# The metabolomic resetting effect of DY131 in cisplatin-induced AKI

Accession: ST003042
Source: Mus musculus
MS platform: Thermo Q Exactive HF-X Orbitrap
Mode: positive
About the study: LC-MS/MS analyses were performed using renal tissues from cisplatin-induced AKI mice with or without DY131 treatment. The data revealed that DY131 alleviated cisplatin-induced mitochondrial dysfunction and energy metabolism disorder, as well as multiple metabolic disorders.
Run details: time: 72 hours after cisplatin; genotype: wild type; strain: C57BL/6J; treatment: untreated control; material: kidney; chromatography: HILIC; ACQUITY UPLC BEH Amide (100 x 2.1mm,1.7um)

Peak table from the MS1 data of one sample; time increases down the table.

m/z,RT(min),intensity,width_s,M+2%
120.1,3.01,1.5e5,6,-
104.5,3.09,2.6e5,5,-
109.1,3.14,2.4e5,3,-
143.1,3.17,2.3e5,7,-
446.1,3.18,2.1e5,4,-
157.0,3.20,2.7e5,5,-
148.0,3.20,1.5e5,5,-
135.6,3.20,1.2e5,11,-
323.1,3.20,1.2e5,10,-
192.1,3.20,1.1e5,13,-
285.1,3.21,2.2e5,19,-
247.1,3.21,1.8e5,18,-
127.1,3.21,9.9e4,25,-
141.1,3.21,9.9e4,16,-
326.1,3.23,3.5e5,25,-
108.1,3.23,2.6e5,19,-
124.1,3.23,2.2e5,6,-
809.6,3.23,1.9e5,7,-
194.1,3.23,1.6e5,6,-
257.1,3.23,1.5e5,5,-
353.2,3.23,9.6e4,8,-
162.1,3.23,9.1e4,10,-
207.1,3.23,6.9e4,12,-
182.0,3.24,3.1e5,19,-
97.0,3.24,2.1e5,16,-
175.0,3.24,1.3e5,5,-
210.2,3.24,8.5e4,5,-
116.1,3.24,7.4e4,5,-
212.1,3.24,6.4e4,28,-
169.1,3.26,2.8e5,27,-
88.0,3.26,2.5e5,14,-
288.2,3.26,1.4e5,29,-
253.1,3.26,1.2e5,17,-
150.1,3.26,9.9e4,10,-
554.3,3.27,2.6e5,4,-
256.2,3.27,2.4e5,7,-
153.1,3.27,1.1e5,27,-
209.1,3.27,1.1e5,27,-
729.6,3.29,1.6e5,7,-
310.2,3.29,1.0e5,13,-
343.3,3.29,7.8e4,5,-
204.1,3.29,6.8e4,12,-
456.4,3.30,3.2e5,4,-
83.1,3.30,2.9e5,24,-
454.4,3.30,2.2e5,5,-
140.1,3.30,1.8e5,10,-
90.1,3.30,1.4e5,23,-
810.6,3.30,1.1e5,7,-
722.0,3.30,6.9e4,5,-
264.1,3.32,2.4e5,5,-
147.0,3.32,2.4e5,25,-
238.1,3.32,1.8e5,5,-
167.1,3.32,1.6e5,17,-
392.3,3.32,1.3e5,5,-
179.0,3.32,9.5e4,7,-
120.1,3.32,8.8e4,15,-
225.0,3.32,8.8e4,15,-
173.1,3.32,8.4e4,10,-
80.0,3.32,8.4e4,9,-
245.1,3.32,7.8e4,15,-
193.1,3.32,7.5e4,9,-
236.1,3.32,5.3e4,11,-
220.0,3.33,3.6e5,10,-
174.1,3.33,3.5e5,5,-
391.8,3.33,2.0e5,6,-
171.1,3.33,1.6e5,17,-
722.5,3.33,1.4e5,5,-
248.1,3.33,9.8e4,6,-
155.1,3.33,5.4e4,11,-
327.1,3.33,4.5e4,5,-
199.0,3.35,2.7e5,21,-
214.1,3.35,1.3e5,8,-
538.3,3.35,1.2e5,4,-
338.1,3.35,1.2e5,5,-
163.1,3.35,1.1e5,24,-
199.1,3.35,9.6e4,17,-
446.3,3.36,3.8e5,4,-
675.5,3.36,2.2e5,5,-
358.2,3.36,1.0e5,4,-
116.1,3.36,8.0e4,11,-
149.1,3.36,5.9e4,15,-
151.1,3.36,4.8e4,24,-
158.1,3.38,3.2e5,6,-
315.2,3.38,2.6e5,5,-
799.7,3.39,3.2e5,5,-
242.1,3.39,1.6e5,8,-
201.0,3.39,1.2e5,18,-
833.6,3.39,1.0e5,5,-
237.2,3.39,9.7e4,15,-
835.7,3.39,8.5e4,5,-
198.1,3.41,3.6e5,5,-
214.1,3.41,2.0e5,6,-
464.4,3.41,1.7e5,5,-
324.1,3.41,1.3e5,5,-
337.1,3.41,1.1e5,17,-
303.1,3.41,1.0e5,24,-
118.1,3.41,8.3e4,19,-
228.1,3.41,6.1e4,12,-
187.1,3.41,4.3e4,10,-
211.1,3.42,2.0e5,21,-
